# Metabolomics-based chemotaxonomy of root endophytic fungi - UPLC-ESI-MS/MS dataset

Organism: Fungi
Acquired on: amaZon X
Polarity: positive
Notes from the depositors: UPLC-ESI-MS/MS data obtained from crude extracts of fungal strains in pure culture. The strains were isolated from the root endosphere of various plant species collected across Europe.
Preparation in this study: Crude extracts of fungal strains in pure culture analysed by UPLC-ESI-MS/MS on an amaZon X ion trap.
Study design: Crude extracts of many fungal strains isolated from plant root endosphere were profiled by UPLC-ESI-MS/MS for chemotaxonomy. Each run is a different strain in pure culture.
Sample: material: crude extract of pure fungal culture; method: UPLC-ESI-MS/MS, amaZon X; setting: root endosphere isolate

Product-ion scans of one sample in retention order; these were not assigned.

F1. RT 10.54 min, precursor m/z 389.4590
ProductMz | 121.097 | 135.124 | 177.166 | 178.141 | 189.150 | 191.148 | 198.983 | 199.989 | 200.957 | 225.016 | 238.934 | 279.034 | 293.049 | 319.122 | 333.051 | 361.154 | 370.205 | 371.090
rel. int. | 17 | 14 | 100 | 14 | 16 | 8 | 84 | 11 | 28 | 13 | 9 | 15 | 24 | 13 | 13 | 12 | 20 | 30

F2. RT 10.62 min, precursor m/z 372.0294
ProductMz | 137.044 | 163.029 | 165.049 | 166.063 | 177.141 | 178.999 | 189.141 | 191.143 | 193.081 | 201.173 | 203.060 | 233.091 | 259.113 | 311.158 | 343.200 | 353.173 | 354.135 | 355.157
rel. int. | 5 | 6 | 78 | 10 | 9 | 5 | 9 | 8 | 10 | 8 | 8 | 23 | 7 | 6 | 11 | 100 | 27 | 43

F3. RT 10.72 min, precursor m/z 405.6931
ProductMz | 133.154 | 198.986 | 200.009 | 201.086 | 213.033 | 215.003 | 239.010 | 267.043 | 281.078 | 283.032 | 333.113 | 359.115 | 377.156 | 387.114 | 388.112 | 389.096
rel. int. | 5 | 45 | 5 | 20 | 16 | 7 | 7 | 12 | 20 | 9 | 4 | 7 | 9 | 100 | 23 | 26

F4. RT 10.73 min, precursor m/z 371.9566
ProductMz | 165.041 | 177.089 | 189.102 | 191.035 | 193.055 | 201.253 | 203.049 | 205.003 | 207.090 | 219.204 | 233.031 | 259.043 | 329.090 | 344.240 | 353.180 | 354.157 | 355.028 | 355.172
rel. int. | 75 | 18 | 14 | 8 | 22 | 8 | 13 | 21 | 12 | 7 | 21 | 10 | 10 | 10 | 100 | 10 | 15 | 7

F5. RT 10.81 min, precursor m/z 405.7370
ProductMz | 198.983 | 199.980 | 201.016 | 213.007 | 214.983 | 267.014 | 281.030 | 283.084 | 293.073 | 321.084 | 333.135 | 359.107 | 361.120 | 377.112 | 387.126 | 388.124 | 389.112
rel. int. | 47 | 5 | 18 | 22 | 5 | 11 | 18 | 7 | 6 | 5 | 4 | 4 | 5 | 10 | 100 | 25 | 34

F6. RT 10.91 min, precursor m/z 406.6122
ProductMz | 177.190 | 198.997 | 211.044 | 361.176 | 362.145 | 379.192 | 387.193 | 389.139 | 390.134
rel. int. | 17 | 9 | 5 | 26 | 6 | 19 | 6 | 100 | 19

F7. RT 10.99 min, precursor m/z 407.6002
ProductMz | 177.171 | 199.006 | 211.043 | 361.162 | 362.152 | 363.148 | 379.164 | 380.158 | 389.149 | 390.168 | 391.140
rel. int. | 16 | 7 | 4 | 23 | 5 | 10 | 20 | 8 | 100 | 23 | 25

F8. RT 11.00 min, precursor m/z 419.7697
ProductMz | 199.009 | 201.103 | 212.978 | 213.982 | 215.002 | 279.028 | 281.112 | 369.139 | 383.144 | 387.110 | 401.149 | 402.191
rel. int. | 13 | 8 | 100 | 17 | 26 | 7 | 6 | 11 | 4 | 12 | 4 | 5

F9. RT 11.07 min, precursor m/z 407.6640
ProductMz | 177.138 | 199.026 | 213.012 | 361.128 | 363.146 | 379.131 | 389.120 | 390.106 | 391.090
rel. int. | 11 | 8 | 4 | 18 | 4 | 13 | 100 | 27 | 22

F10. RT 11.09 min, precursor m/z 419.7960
ProductMz | 185.012 | 199.007 | 200.992 | 212.991 | 214.096 | 215.023 | 237.005 | 239.067 | 265.027 | 279.000 | 371.106 | 387.146 | 389.101 | 401.164 | 402.113 | 403.176
rel. int. | 4 | 19 | 7 | 100 | 6 | 22 | 4 | 5 | 4 | 5 | 8 | 11 | 5 | 9 | 5 | 14

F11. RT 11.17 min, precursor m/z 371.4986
ProductMz | 139.095 | 140.067 | 165.064 | 175.144 | 193.043 | 201.069 | 203.051 | 219.108 | 233.126 | 259.064 | 311.115 | 325.169 | 329.135 | 343.156 | 353.173 | 354.156
rel. int. | 7 | 4 | 56 | 4 | 9 | 4 | 6 | 5 | 16 | 5 | 5 | 5 | 5 | 10 | 100 | 12

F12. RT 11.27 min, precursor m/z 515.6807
ProductMz | 427.154 | 428.138 | 429.116
rel. int. | 100 | 33 | 33

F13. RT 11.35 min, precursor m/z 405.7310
ProductMz | 139.162 | 199.015 | 200.991 | 211.014 | 213.037 | 227.000 | 237.040 | 267.033 | 361.143 | 363.129 | 377.195 | 379.163 | 387.130 | 388.130 | 389.126
rel. int. | 7 | 33 | 9 | 6 | 7 | 7 | 6 | 13 | 10 | 6 | 7 | 5 | 100 | 26 | 56

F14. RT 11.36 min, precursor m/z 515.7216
ProductMz | 427.145 | 428.130 | 429.105
rel. int. | 100 | 27 | 35

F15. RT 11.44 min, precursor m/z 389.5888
ProductMz | 135.075 | 163.170 | 177.176 | 189.158 | 191.152 | 198.959 | 199.982 | 200.993 | 203.020 | 212.949 | 225.030 | 241.016 | 293.032 | 295.022 | 333.063 | 371.178 | 372.249 | 373.164
rel. int. | 6 | 15 | 27 | 31 | 21 | 100 | 10 | 38 | 8 | 7 | 6 | 11 | 24 | 8 | 8 | 7 | 16 | 7

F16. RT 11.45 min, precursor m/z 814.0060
ProductMz | 293.082 | 321.134 | 389.166 | 390.150 | 407.111 | 408.086 | 417.077 | 795.224
rel. int. | 5 | 5 | 100 | 19 | 80 | 19 | 7 | 9

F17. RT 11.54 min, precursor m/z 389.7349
ProductMz | 163.163 | 177.200 | 189.161 | 191.193 | 198.986 | 199.985 | 200.976 | 203.172 | 226.993 | 241.036 | 279.007 | 293.028 | 294.996 | 319.106 | 333.094 | 371.138 | 372.256 | 373.264
rel. int. | 13 | 45 | 40 | 12 | 100 | 11 | 36 | 6 | 7 | 14 | 12 | 20 | 7 | 7 | 12 | 10 | 34 | 7

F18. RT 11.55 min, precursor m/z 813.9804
ProductMz | 389.158 | 390.174 | 405.096 | 406.692 | 407.165 | 408.165 | 423.026 | 460.105 | 461.107 | 537.252 | 609.101 | 739.035 | 767.281 | 769.360 | 777.240 | 794.372 | 795.266 | 796.305
rel. int. | 68 | 11 | 18 | 12 | 100 | 23 | 11 | 16 | 21 | 40 | 12 | 10 | 12 | 10 | 24 | 39 | 67 | 37

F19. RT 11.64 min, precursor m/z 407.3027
ProductMz | 139.102 | 199.007 | 201.041 | 213.013 | 227.009 | 229.072 | 239.026 | 267.071 | 269.068 | 321.058 | 361.141 | 363.187 | 377.158 | 379.195 | 387.136 | 388.164 | 389.129 | 390.143
rel. int. | 5 | 32 | 14 | 6 | 7 | 5 | 4 | 12 | 5 | 4 | 7 | 4 | 6 | 8 | 89 | 34 | 100 | 23

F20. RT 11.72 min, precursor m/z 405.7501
ProductMz | 139.123 | 198.990 | 200.002 | 200.988 | 213.027 | 226.970 | 237.032 | 267.002 | 269.069 | 279.042 | 293.022 | 363.129 | 377.172 | 387.134 | 388.129 | 389.125
rel. int. | 5 | 29 | 4 | 15 | 6 | 10 | 4 | 17 | 4 | 5 | 5 | 6 | 10 | 100 | 27 | 28

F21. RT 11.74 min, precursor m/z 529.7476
ProductMz | 427.146 | 428.113 | 429.126
rel. int. | 100 | 27 | 38

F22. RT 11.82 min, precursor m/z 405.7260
ProductMz | 139.133 | 199.012 | 201.019 | 213.020 | 227.014 | 239.048 | 267.029 | 359.137 | 361.145 | 377.146 | 387.144 | 388.139 | 389.121
rel. int. | 7 | 26 | 14 | 5 | 6 | 4 | 11 | 5 | 4 | 8 | 100 | 20 | 29

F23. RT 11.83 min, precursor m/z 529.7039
ProductMz | 427.147 | 428.162 | 429.129
rel. int. | 100 | 26 | 44

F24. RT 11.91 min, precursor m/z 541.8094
ProductMz | 427.156 | 428.147 | 429.154 | 430.094 | 431.166
rel. int. | 100 | 26 | 56 | 7 | 9

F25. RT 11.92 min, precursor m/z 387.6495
ProductMz | 133.095 | 147.161 | 175.190 | 199.006 | 201.039 | 212.965 | 215.059 | 237.009 | 239.011 | 264.985 | 279.070 | 281.109 | 293.079 | 303.041 | 317.062 | 331.055 | 345.081 | 359.121
rel. int. | 13 | 10 | 19 | 100 | 31 | 14 | 15 | 51 | 15 | 12 | 21 | 8 | 23 | 18 | 9 | 16 | 15 | 8

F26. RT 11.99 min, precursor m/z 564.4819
ProductMz | 294.225 | 312.237 | 322.946 | 323.972 | 324.972 | 388.416 | 405.157 | 406.404 | 424.390 | 461.064 | 462.053 | 463.033 | 464.035 | 479.949 | 482.699 | 534.716 | 546.453 | 547.538
rel. int. | 12 | 8 | 12 | 5 | 10 | 6 | 8 | 7 | 6 | 100 | 30 | 66 | 20 | 6 | 5 | 5 | 18 | 7

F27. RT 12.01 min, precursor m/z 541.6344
ProductMz | 419.201 | 427.156 | 428.150 | 429.156 | 430.129 | 431.149 | 441.134
rel. int. | 4 | 57 | 14 | 58 | 8 | 10 | 100

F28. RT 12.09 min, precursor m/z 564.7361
ProductMz | 294.226 | 322.901 | 324.962 | 325.896 | 342.885 | 406.388 | 424.444 | 427.131 | 428.156 | 461.032 | 462.111 | 463.081 | 464.066 | 481.790 | 482.387 | 521.133 | 546.433 | 547.407
rel. int. | 12 | 8 | 11 | 5 | 7 | 6 | 6 | 100 | 28 | 74 | 20 | 54 | 11 | 6 | 5 | 11 | 16 | 5

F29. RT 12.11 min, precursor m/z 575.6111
ProductMz | 461.057 | 463.033 | 543.183 | 544.158 | 545.164
rel. int. | 12 | 5 | 100 | 29 | 32

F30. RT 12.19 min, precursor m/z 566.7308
ProductMz | 405.117 | 427.156 | 428.169 | 429.096 | 463.048 | 465.026
rel. int. | 12 | 100 | 22 | 7 | 14 | 6
